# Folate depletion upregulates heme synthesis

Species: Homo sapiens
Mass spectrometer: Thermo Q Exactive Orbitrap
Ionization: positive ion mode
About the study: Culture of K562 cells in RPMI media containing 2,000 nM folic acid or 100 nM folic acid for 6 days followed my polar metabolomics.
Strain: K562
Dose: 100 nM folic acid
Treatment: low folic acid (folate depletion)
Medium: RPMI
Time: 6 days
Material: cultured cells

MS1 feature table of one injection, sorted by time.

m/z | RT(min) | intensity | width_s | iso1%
214.180 | 4.81 | 1.2e5 | 9 | -
216.087 | 4.84 | 6.0e5 | 97 | -
128.102 | 4.84 | 5.1e5 | 17 | -
111.081 | 4.84 | 3.7e5 | 13 | -
120.085 | 4.84 | 3.6e5 | 9 | -
120.085 | 4.84 | 3.4e5 | 15 | -
187.108 | 4.84 | 3.3e5 | 24 | -
166.079 | 4.84 | 3.2e5 | 15 | -
206.049 | 4.84 | 2.8e5 | 22 | -
121.078 | 4.84 | 1.8e5 | 11 | -
316.066 | 4.84 | 1.5e5 | 24 | -
296.098 | 4.84 | 1.2e5 | 13 | -
275.088 | 4.88 | 9.8e5 | 28 | -
202.084 | 4.88 | 2.9e5 | 35 | -
166.094 | 4.88 | 2.8e5 | 11 | -
350.108 | 4.88 | 2.7e5 | 22 | -
154.098 | 4.88 | 2.2e5 | 15 | -
176.092 | 4.88 | 2.0e5 | 22 | -
166.070 | 4.88 | 2.0e5 | 15 | -
304.139 | 4.88 | 1.9e5 | 35 | -
265.093 | 4.88 | 1.6e5 | 11 | -
143.155 | 4.88 | 1.6e5 | 26 | -
339.082 | 4.88 | 1.2e5 | 17 | -
326.098 | 4.92 | 1.5e6 | 24 | 12
143.045 | 4.92 | 1.2e6 | 19 | -
196.061 | 4.92 | 7.3e5 | 19 | -
222.061 | 4.92 | 6.1e5 | 26 | -
134.081 | 4.92 | 4.3e5 | 13 | -
259.056 | 4.92 | 3.9e5 | 30 | -
212.103 | 4.92 | 3.5e5 | 41 | -
365.096 | 4.92 | 2.6e5 | 19 | -
240.051 | 4.92 | 1.7e5 | 28 | -
281.125 | 4.92 | 1.6e5 | 15 | -
303.071 | 4.92 | 1.4e5 | 17 | -
285.072 | 4.92 | 1.3e5 | 22 | -
195.077 | 4.92 | 1.3e5 | 17 | -
342.081 | 4.92 | 1.1e5 | 9 | -
127.050 | 4.95 | 1.4e6 | 24 | -
255.050 | 4.95 | 4.0e5 | 22 | -
178.050 | 4.95 | 4.0e5 | 19 | -
